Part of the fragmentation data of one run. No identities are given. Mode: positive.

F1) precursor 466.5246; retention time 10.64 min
peaks = [(314.971, 93), (386.971, 84), (388.347, 86), (397.246, 84), (403.979, 82), (431.263, 100), (445.368, 89)]

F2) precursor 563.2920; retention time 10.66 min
peaks = [(158.965, 16), (226.951, 100), (294.937, 23), (362.928, 64), (430.915, 43), (433.199, 14), (434.247, 26), (435.252, 15), (447.218, 51), (448.267, 15), (461.233, 20), (462.237, 15), (507.289, 23), (508.280, 16), (534.262, 23), (535.299, 42), (536.308, 24), (561.403, 15)]

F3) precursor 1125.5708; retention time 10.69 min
peaks = [(226.949, 17), (252.878, 6), (280.107, 5), (362.926, 8), (416.815, 6), (430.915, 8), (466.548, 7), (546.936, 6), (557.229, 5), (561.107, 6), (562.286, 18), (563.301, 100), (563.486, 5), (564.302, 24), (565.311, 12), (770.848, 7), (1053.631, 8), (1089.641, 6)]

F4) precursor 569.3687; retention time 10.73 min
peaks = [(158.964, 20), (221.133, 8), (226.861, 8), (226.952, 100), (227.956, 14), (228.964, 9), (294.877, 10), (294.935, 20), (315.249, 8), (362.926, 62), (430.914, 37), (431.923, 12), (432.927, 13), (456.853, 12), (457.262, 12), (498.885, 11), (501.396, 8), (566.301, 12)]

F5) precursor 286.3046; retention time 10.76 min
peaks = [(139.149, 8), (216.921, 8), (232.114, 8), (235.890, 9), (243.883, 13), (259.133, 8), (261.889, 9), (261.918, 14), (267.290, 8), (268.300, 7), (273.900, 9), (281.899, 9), (284.295, 100)]

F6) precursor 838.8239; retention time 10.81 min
peaks = [(158.964, 27), (195.108, 9), (226.952, 100), (294.940, 8), (326.925, 7), (349.094, 9), (362.928, 20), (433.207, 9), (566.888, 36), (634.869, 14), (681.247, 9), (702.863, 14), (724.319, 8), (752.785, 7), (755.496, 8), (758.316, 7), (784.295, 7), (800.735, 7)]

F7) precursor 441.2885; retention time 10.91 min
peaks = [(239.904, 2), (240.916, 2), (306.899, 2), (315.158, 3), (371.198, 2), (406.032, 3), (406.218, 3), (438.503, 100), (439.278, 3), (439.335, 3), (439.504, 48)]

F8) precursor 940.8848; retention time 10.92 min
peaks = [(90.984, 9), (157.097, 10), (226.950, 45), (248.871, 9), (252.865, 11), (363.933, 14), (430.908, 12), (430.933, 21), (435.193, 9), (452.341, 9), (522.591, 100), (523.602, 23), (590.921, 9), (804.624, 9), (837.726, 10), (886.720, 9), (890.910, 9), (936.863, 8)]

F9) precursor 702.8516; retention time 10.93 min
peaks = [(90.977, 12), (151.038, 8), (158.963, 50), (226.953, 100), (242.281, 9), (277.183, 8), (323.089, 8), (352.236, 9), (362.926, 38), (430.912, 61), (431.927, 13), (498.895, 25), (500.910, 9), (520.879, 10), (522.580, 13), (566.883, 10), (635.911, 11), (702.861, 10)]

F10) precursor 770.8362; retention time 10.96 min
peaks = [(122.033, 8), (158.967, 16), (226.951, 100), (227.957, 9), (294.870, 7), (312.914, 7), (320.864, 7), (362.928, 25), (430.915, 34), (430.998, 9), (498.905, 29), (500.884, 8), (566.895, 27), (567.917, 9), (625.798, 8), (634.867, 14), (690.776, 9), (726.773, 7)]

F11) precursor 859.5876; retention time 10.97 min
peaks = [(158.963, 11), (189.086, 10), (226.953, 38), (243.950, 9), (288.151, 9), (438.502, 20), (439.508, 15), (441.297, 100), (441.377, 10), (442.303, 24), (456.865, 9), (556.862, 11), (587.221, 10), (592.803, 14), (608.414, 9), (728.807, 11), (840.673, 9), (855.733, 11)]

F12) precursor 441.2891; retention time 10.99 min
peaks = [(121.103, 5), (135.027, 6), (135.061, 5), (146.118, 7), (157.820, 5), (191.148, 4), (208.110, 4), (215.250, 5), (280.901, 6), (302.981, 5), (305.178, 4), (315.162, 5), (371.154, 5), (438.243, 6), (438.502, 100), (439.507, 74), (439.667, 4)]

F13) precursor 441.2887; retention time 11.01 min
peaks = [(158.962, 6), (214.258, 6), (215.101, 12), (215.257, 6), (260.893, 5), (302.961, 7), (320.941, 6), (371.163, 11), (372.990, 8), (399.252, 8), (404.443, 6), (423.733, 7), (438.505, 100), (439.507, 89)]

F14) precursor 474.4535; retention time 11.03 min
peaks = [(117.054, 42), (130.971, 37), (172.114, 100), (200.950, 36), (215.151, 33), (226.952, 37), (232.896, 37), (247.231, 49), (248.143, 34), (306.894, 39), (331.261, 40), (337.149, 32), (362.922, 35), (471.106, 69), (471.340, 53), (472.102, 54), (472.320, 39), (472.483, 33)]

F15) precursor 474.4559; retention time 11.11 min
peaks = [(116.049, 21), (172.117, 32), (200.954, 27), (226.951, 61), (268.855, 17), (336.924, 17), (338.944, 20), (390.987, 19), (404.973, 20), (437.739, 17), (438.260, 19), (438.772, 17), (471.107, 37), (471.327, 19), (471.380, 18), (472.105, 37), (472.337, 21), (472.484, 100)]

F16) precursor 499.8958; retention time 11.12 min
peaks = [(158.965, 23), (185.895, 7), (226.952, 100), (230.921, 8), (252.881, 6), (294.939, 15), (296.109, 7), (361.220, 10), (362.923, 22), (388.868, 7), (430.917, 10), (452.471, 9), (453.489, 10), (458.339, 13), (496.570, 18), (497.380, 8), (497.425, 7), (497.838, 8)]

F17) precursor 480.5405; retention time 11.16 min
peaks = [(226.948, 20), (256.267, 20), (285.846, 22), (286.307, 20), (298.920, 24), (325.983, 25), (344.931, 19), (349.954, 17), (367.314, 20), (388.868, 20), (435.402, 18), (441.299, 100), (442.303, 42), (446.267, 22), (459.977, 21), (464.439, 17)]

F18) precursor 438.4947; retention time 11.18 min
peaks = [(86.047, 65), (137.114, 61), (186.227, 61), (191.903, 61), (214.251, 56), (226.948, 93), (232.895, 57), (270.315, 57), (283.942, 57), (286.318, 53), (301.200, 61), (313.007, 53), (319.225, 61), (340.988, 58), (371.154, 100), (433.764, 57), (436.475, 54), (436.991, 57)]

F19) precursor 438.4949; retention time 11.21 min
peaks = [(186.213, 54), (214.252, 66), (226.964, 57), (229.053, 66), (240.921, 59), (243.287, 54), (255.068, 63), (272.078, 66), (305.127, 54), (311.105, 53), (320.880, 51), (321.141, 53), (331.992, 65), (339.163, 59), (346.801, 65), (371.172, 90), (425.021, 100), (435.295, 76)]

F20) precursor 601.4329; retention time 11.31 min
peaks = [(158.963, 20), (226.949, 100), (254.278, 10), (258.885, 10), (294.937, 17), (345.190, 10), (362.924, 34), (363.955, 12), (420.826, 10), (430.917, 20), (453.187, 13), (498.903, 33), (580.054, 13), (598.405, 9), (598.893, 15), (599.555, 13), (599.887, 15), (601.441, 74)]

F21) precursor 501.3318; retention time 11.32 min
peaks = [(158.961, 12), (182.897, 7), (184.890, 9), (204.011, 8), (226.950, 100), (227.958, 7), (294.932, 7), (319.158, 8), (362.926, 31), (363.915, 10), (365.049, 7), (366.778, 7), (442.300, 7), (456.859, 7), (499.282, 6), (499.317, 7), (499.353, 23), (501.334, 19)]

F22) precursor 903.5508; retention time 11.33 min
peaks = [(158.961, 23), (216.922, 10), (226.949, 100), (294.936, 22), (319.008, 12), (362.929, 51), (431.909, 10), (431.938, 14), (498.896, 22), (500.908, 13), (547.250, 12), (566.883, 13), (634.875, 26), (702.862, 21), (770.838, 19), (835.271, 10), (838.819, 19), (903.553, 22)]

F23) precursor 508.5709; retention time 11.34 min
peaks = [(158.963, 45), (224.235, 51), (226.949, 45), (242.281, 50), (256.300, 46), (257.263, 46), (271.328, 51), (284.328, 57), (298.045, 57), (306.914, 52), (370.327, 46), (371.163, 52), (414.780, 49), (426.803, 46), (505.418, 100), (506.348, 57), (506.428, 52), (506.543, 51)]

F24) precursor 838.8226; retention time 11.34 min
peaks = [(158.964, 8), (159.004, 8), (226.950, 100), (227.955, 15), (242.106, 8), (261.144, 9), (337.103, 7), (362.927, 19), (430.911, 30), (437.153, 8), (498.899, 15), (499.898, 8), (566.888, 26), (568.872, 7), (634.883, 8), (702.864, 28), (768.237, 8), (836.548, 10)]

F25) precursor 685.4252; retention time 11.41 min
peaks = [(90.981, 4), (133.088, 3), (158.967, 5), (226.949, 9), (307.187, 3), (326.885, 5), (353.914, 4), (362.929, 5), (379.291, 3), (379.917, 4), (430.915, 7), (447.898, 4), (498.917, 3), (616.867, 3), (654.454, 4), (683.551, 4), (683.617, 5), (685.434, 100)]

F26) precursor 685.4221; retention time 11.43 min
peaks = [(158.962, 7), (183.083, 4), (218.907, 4), (226.951, 15), (243.943, 4), (255.136, 5), (268.934, 4), (430.925, 4), (447.917, 4), (487.385, 4), (498.907, 4), (620.442, 4), (643.083, 5), (650.900, 5), (683.273, 4), (683.386, 5), (683.558, 7), (685.432, 100)]

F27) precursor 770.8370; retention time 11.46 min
peaks = [(146.120, 9), (158.964, 29), (226.950, 100), (227.958, 12), (294.944, 8), (362.927, 50), (380.242, 7), (430.911, 46), (431.920, 8), (435.211, 9), (472.922, 10), (493.796, 8), (498.906, 38), (566.885, 52), (567.922, 14), (634.879, 28), (702.867, 29), (704.851, 8)]

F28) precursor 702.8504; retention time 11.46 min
peaks = [(158.962, 30), (216.924, 10), (226.951, 85), (294.939, 12), (305.147, 9), (331.074, 10), (362.926, 31), (364.006, 8), (364.933, 9), (430.913, 100), (431.921, 7), (446.481, 10), (494.570, 7), (498.902, 34), (566.891, 17), (698.971, 7), (700.488, 9), (700.565, 8)]

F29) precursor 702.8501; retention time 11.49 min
peaks = [(158.964, 44), (226.951, 68), (227.958, 8), (242.932, 8), (294.943, 16), (362.924, 41), (363.930, 9), (365.055, 9), (405.126, 9), (430.917, 100), (431.926, 17), (498.892, 27), (523.408, 8), (566.891, 26), (636.840, 12), (644.993, 8), (672.418, 9), (700.638, 9)]

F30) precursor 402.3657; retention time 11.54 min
peaks = [(132.084, 38), (133.084, 42), (150.090, 100), (220.095, 36), (233.078, 34), (267.083, 33), (400.304, 38)]

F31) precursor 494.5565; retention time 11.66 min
peaks = [(158.967, 17), (203.115, 6), (226.951, 100), (242.282, 6), (243.282, 6), (266.141, 6), (270.320, 5), (290.967, 5), (294.941, 9), (326.878, 9), (335.207, 7), (335.302, 6), (361.190, 6), (362.928, 24), (380.852, 6), (491.415, 11), (492.552, 13), (493.014, 7)]

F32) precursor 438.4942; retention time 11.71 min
peaks = [(135.050, 77), (184.890, 55), (185.906, 66), (216.019, 55), (220.140, 54), (232.893, 83), (243.289, 65), (244.884, 62), (252.872, 75), (301.177, 49), (302.191, 78), (369.112, 100), (371.167, 91), (372.024, 60), (372.164, 75), (389.166, 69), (414.231, 58), (435.753, 45)]

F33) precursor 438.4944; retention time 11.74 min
peaks = [(96.085, 87), (135.001, 85), (214.247, 62), (214.273, 100), (280.903, 100), (321.870, 79), (371.170, 68), (389.181, 79), (435.231, 85)]

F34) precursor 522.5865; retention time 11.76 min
peaks = [(158.962, 50), (184.891, 54), (226.951, 73), (250.125, 33), (252.887, 37), (270.316, 57), (271.325, 60), (320.865, 73), (388.853, 62), (414.303, 43), (441.295, 41), (488.317, 66), (519.422, 49), (519.460, 44), (519.811, 37), (520.467, 62), (520.584, 100), (520.896, 37)]

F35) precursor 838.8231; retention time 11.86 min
peaks = [(69.091, 13), (158.963, 46), (200.956, 12), (226.949, 100), (227.957, 26), (294.939, 11), (362.929, 13), (367.194, 9), (430.910, 19), (462.852, 10), (498.899, 19), (517.436, 12), (566.884, 52), (634.874, 21), (702.861, 18), (770.849, 15), (834.683, 10), (836.591, 9)]

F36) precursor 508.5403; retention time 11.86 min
peaks = [(123.124, 41), (144.008, 40), (160.834, 38), (215.024, 35), (226.245, 32), (226.949, 72), (252.868, 41), (256.296, 39), (265.809, 47), (273.793, 33), (279.184, 41), (284.294, 100), (286.306, 37), (319.994, 37), (440.130, 35), (440.853, 37), (441.298, 46), (456.826, 33)]

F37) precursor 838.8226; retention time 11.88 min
peaks = [(90.977, 8), (158.961, 17), (177.124, 9), (226.951, 100), (294.936, 14), (362.927, 30), (430.911, 67), (498.899, 19), (534.366, 8), (566.886, 86), (567.891, 10), (634.880, 39), (635.881, 8), (702.858, 86), (770.851, 14), (770.911, 8), (771.864, 9), (838.830, 9)]

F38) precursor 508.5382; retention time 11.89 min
peaks = [(116.109, 79), (171.006, 58), (252.881, 58), (256.261, 100), (256.299, 97), (258.306, 56), (268.298, 55), (268.889, 53), (298.304, 64), (334.810, 53), (372.968, 61), (375.182, 59), (450.223, 74), (464.516, 59), (471.783, 52), (502.153, 55), (506.516, 76), (506.560, 62)]

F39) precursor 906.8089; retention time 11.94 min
peaks = [(226.990, 100), (227.996, 14), (228.018, 10), (294.988, 9), (362.988, 24), (395.416, 10), (430.988, 12), (498.986, 20), (503.332, 10), (537.318, 11), (565.336, 10), (566.980, 11), (581.328, 9), (633.533, 11), (634.980, 27), (635.077, 9), (702.978, 10), (770.976, 35)]

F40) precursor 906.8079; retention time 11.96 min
peaks = [(158.990, 22), (226.993, 65), (242.970, 20), (295.997, 14), (362.990, 58), (363.993, 16), (364.994, 14), (430.990, 55), (489.508, 23), (498.992, 35), (566.989, 22), (634.988, 42), (702.983, 35), (770.983, 100), (838.977, 32), (872.963, 14), (903.720, 20), (904.730, 18)]

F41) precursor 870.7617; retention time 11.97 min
peaks = [(158.993, 17), (226.989, 100), (294.993, 10), (309.183, 9), (321.251, 9), (362.987, 25), (380.004, 9), (430.988, 16), (442.369, 9), (473.017, 10), (498.981, 28), (566.978, 14), (593.397, 9), (596.095, 9), (634.979, 14), (659.636, 9), (702.993, 9), (868.838, 12)]

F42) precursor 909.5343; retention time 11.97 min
peaks = [(158.992, 11), (226.990, 100), (336.976, 10), (362.993, 30), (430.987, 41), (431.042, 11), (431.985, 10), (498.983, 18), (566.974, 12), (568.037, 10), (581.323, 13), (631.353, 10), (634.983, 17), (635.036, 13), (702.984, 23), (703.993, 16), (770.996, 23), (827.073, 10)]

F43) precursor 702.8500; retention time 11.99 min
peaks = [(136.107, 7), (147.039, 7), (158.966, 35), (160.964, 7), (226.952, 75), (227.955, 9), (294.940, 12), (343.215, 8), (362.928, 33), (363.926, 6), (364.931, 12), (430.912, 100), (431.918, 19), (498.908, 33), (499.921, 6), (522.591, 6), (566.889, 20), (569.020, 8)]

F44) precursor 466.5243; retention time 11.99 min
peaks = [(158.963, 65), (159.970, 58), (193.049, 50), (214.251, 53), (215.248, 45), (219.948, 58), (225.197, 52), (226.951, 100), (242.285, 41), (314.353, 65), (329.082, 51), (382.408, 55), (423.150, 33), (431.276, 60), (464.511, 60)]

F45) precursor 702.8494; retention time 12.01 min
peaks = [(148.806, 6), (158.964, 38), (226.751, 7), (226.953, 100), (227.955, 6), (228.959, 9), (285.073, 6), (320.909, 6), (362.927, 28), (416.760, 6), (430.845, 6), (430.914, 59), (431.922, 8), (437.141, 6), (498.896, 16), (500.902, 6), (566.892, 10), (634.925, 7)]

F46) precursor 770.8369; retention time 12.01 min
peaks = [(158.966, 25), (165.165, 8), (226.921, 7), (226.952, 100), (297.008, 7), (362.926, 19), (430.919, 36), (496.934, 7), (498.899, 43), (566.895, 29), (568.896, 7), (634.876, 14), (635.407, 6), (635.979, 8), (662.389, 7), (704.642, 8), (709.066, 7), (770.831, 9)]

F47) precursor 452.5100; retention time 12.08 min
peaks = [(158.968, 80), (190.974, 57), (216.933, 62), (217.085, 81), (223.064, 64), (223.787, 57), (226.953, 70), (259.024, 75), (317.902, 61), (321.868, 64), (352.102, 55), (352.827, 64), (362.819, 65), (382.898, 58), (384.169, 55), (430.908, 59), (449.464, 57), (450.228, 100)]

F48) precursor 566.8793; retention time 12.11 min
peaks = [(158.963, 24), (160.973, 8), (211.147, 10), (226.952, 100), (227.957, 8), (268.332, 8), (294.941, 26), (362.926, 53), (363.935, 8), (430.914, 37), (431.922, 11), (435.041, 8), (435.099, 8), (481.197, 8), (497.407, 8), (498.905, 8), (511.579, 8), (523.216, 10)]

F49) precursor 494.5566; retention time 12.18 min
peaks = [(158.962, 26), (226.951, 100), (240.266, 5), (242.277, 9), (270.315, 12), (271.312, 5), (292.957, 5), (293.985, 6), (294.935, 8), (324.360, 5), (362.840, 7), (362.924, 19), (426.004, 5), (427.183, 5), (430.913, 12), (453.788, 6), (491.539, 5), (492.390, 9)]

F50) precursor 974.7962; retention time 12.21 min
peaks = [(158.967, 34), (159.963, 11), (226.952, 100), (231.097, 11), (294.939, 24), (362.774, 11), (362.927, 40), (430.918, 29), (494.974, 13), (498.917, 14), (566.902, 24), (634.879, 11), (702.866, 39), (770.857, 24), (838.849, 39), (906.830, 21), (971.791, 11), (974.811, 17)]

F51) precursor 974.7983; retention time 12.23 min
peaks = [(158.963, 33), (176.984, 12), (226.953, 100), (229.161, 12), (294.941, 36), (362.925, 39), (430.912, 43), (498.906, 17), (566.888, 39), (634.882, 16), (702.868, 62), (703.857, 11), (770.850, 47), (838.840, 78), (839.858, 17), (906.822, 15), (929.607, 12), (972.662, 12)]

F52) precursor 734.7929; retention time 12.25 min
peaks = [(158.965, 32), (226.952, 100), (227.945, 10), (256.962, 10), (294.946, 12), (353.085, 10), (362.920, 49), (363.931, 13), (367.341, 12), (430.915, 39), (448.187, 10), (488.446, 10), (498.905, 18), (539.852, 11), (566.886, 15), (634.868, 15), (702.858, 13), (732.808, 18)]

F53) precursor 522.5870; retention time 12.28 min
peaks = [(184.889, 82), (226.950, 64), (252.897, 40), (268.315, 45), (270.313, 100), (294.943, 41), (319.117, 41), (320.869, 80), (362.928, 40), (388.851, 44), (421.244, 39), (453.893, 50), (473.556, 39), (507.418, 41), (508.871, 41), (519.599, 38), (520.577, 95), (520.998, 39)]

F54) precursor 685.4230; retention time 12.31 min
peaks = [(158.965, 95), (226.950, 84), (362.926, 100)]

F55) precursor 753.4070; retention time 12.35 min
peaks = [(158.961, 14), (226.949, 32), (430.906, 9), (447.900, 9), (685.434, 100), (685.668, 8), (686.439, 78), (687.443, 33), (703.463, 11), (709.372, 21), (710.380, 11), (711.370, 15), (711.431, 11), (712.393, 7), (749.827, 7), (750.487, 10), (750.541, 10), (751.619, 8)]

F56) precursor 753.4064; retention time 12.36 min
peaks = [(158.967, 6), (159.110, 5), (175.955, 6), (191.139, 6), (226.950, 18), (351.078, 6), (362.919, 9), (393.240, 6), (430.915, 7), (685.435, 100), (686.437, 51), (687.452, 10), (687.514, 6), (709.381, 8), (710.381, 15), (711.376, 12), (712.399, 11), (749.522, 7)]

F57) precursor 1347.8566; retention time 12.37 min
peaks = [(226.951, 6), (430.896, 4), (437.217, 4), (515.885, 3), (608.884, 3), (663.457, 4), (673.811, 5), (685.433, 100), (685.520, 4), (686.436, 47), (687.440, 8), (687.994, 3), (688.430, 3), (703.443, 3), (860.361, 3), (955.819, 4), (1313.303, 3), (1347.875, 21)]

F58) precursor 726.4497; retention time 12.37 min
peaks = [(685.434, 100), (686.437, 50), (687.439, 11), (688.444, 3)]

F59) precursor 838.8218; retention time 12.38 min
peaks = [(158.966, 6), (174.130, 7), (175.121, 11), (177.139, 7), (178.113, 8), (226.951, 100), (227.956, 7), (294.945, 10), (362.925, 22), (430.912, 35), (498.900, 15), (566.891, 75), (568.898, 6), (634.874, 19), (635.887, 7), (686.423, 6), (702.862, 34), (770.850, 10)]

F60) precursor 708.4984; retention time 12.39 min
peaks = [(139.106, 10), (158.974, 11), (226.951, 18), (383.143, 13), (439.201, 35), (440.207, 17), (447.882, 10), (495.261, 100), (496.265, 38), (497.266, 17), (551.327, 52), (552.331, 18), (607.389, 35), (608.390, 23), (663.450, 54), (664.451, 38), (665.460, 11), (706.471, 12)]

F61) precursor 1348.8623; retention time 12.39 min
peaks = [(174.932, 3), (226.949, 6), (252.052, 3), (362.925, 4), (430.914, 3), (486.849, 4), (567.879, 5), (685.434, 100), (686.439, 67), (687.445, 14), (688.466, 4), (702.858, 5), (727.469, 4), (770.841, 4), (810.869, 3), (1020.721, 3), (1327.777, 4), (1332.212, 3)]

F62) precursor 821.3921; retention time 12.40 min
peaks = [(121.092, 8), (161.108, 16), (163.124, 9), (216.915, 9), (226.950, 43), (263.127, 8), (430.912, 18), (447.908, 9), (482.913, 8), (566.880, 10), (569.772, 8), (685.436, 100), (686.441, 33), (686.523, 9), (687.438, 19), (702.885, 10), (726.458, 12), (756.595, 8)]

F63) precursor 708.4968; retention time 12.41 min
peaks = [(226.952, 14), (363.936, 5), (430.911, 7), (431.914, 6), (439.194, 20), (495.264, 21), (496.266, 6), (551.330, 17), (552.323, 5), (566.886, 7), (607.392, 16), (608.394, 6), (663.448, 45), (664.458, 23), (665.454, 16), (705.488, 6), (706.471, 7), (708.507, 100)]

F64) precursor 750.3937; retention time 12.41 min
peaks = [(226.948, 10), (256.084, 7), (362.932, 7), (430.912, 11), (431.926, 7), (495.263, 7), (667.984, 8), (685.432, 100), (686.439, 37), (709.376, 81), (710.384, 42), (711.382, 54), (712.383, 36), (713.372, 12), (713.589, 7), (746.829, 10), (747.440, 9), (747.859, 8)]

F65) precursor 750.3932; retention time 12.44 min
peaks = [(218.921, 4), (226.951, 5), (226.975, 4), (422.294, 4), (430.905, 6), (480.165, 4), (685.428, 24), (686.445, 11), (687.438, 5), (693.362, 4), (694.350, 4), (709.379, 100), (710.383, 37), (711.378, 41), (712.379, 15), (712.569, 4), (713.387, 4), (748.849, 4)]

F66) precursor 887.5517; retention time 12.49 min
peaks = [(158.972, 10), (226.950, 26), (242.920, 11), (263.143, 10), (264.070, 10), (430.912, 19), (466.533, 14), (537.239, 14), (549.247, 29), (577.248, 10), (591.258, 55), (608.262, 14), (609.266, 87), (610.257, 24), (610.274, 32), (610.287, 27), (884.786, 10), (887.563, 100)]

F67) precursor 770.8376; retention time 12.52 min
peaks = [(158.960, 29), (226.946, 100), (227.040, 4), (233.065, 6), (294.940, 7), (362.918, 34), (363.919, 5), (416.993, 4), (430.904, 30), (473.072, 6), (498.888, 35), (499.001, 4), (499.891, 4), (566.882, 24), (634.870, 12), (636.956, 5), (702.844, 5), (770.840, 5)]

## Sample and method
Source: Cyanobacteria
Mass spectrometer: maXis
Preparation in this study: Cyanobacterial extracts fractionated in 96-well plates, analyzed by LC-ESI-qToF MS/MS on a maXis instrument.
Run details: method: LC-ESI-qToF MS/MS, maXis
Data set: Cyanobacteria
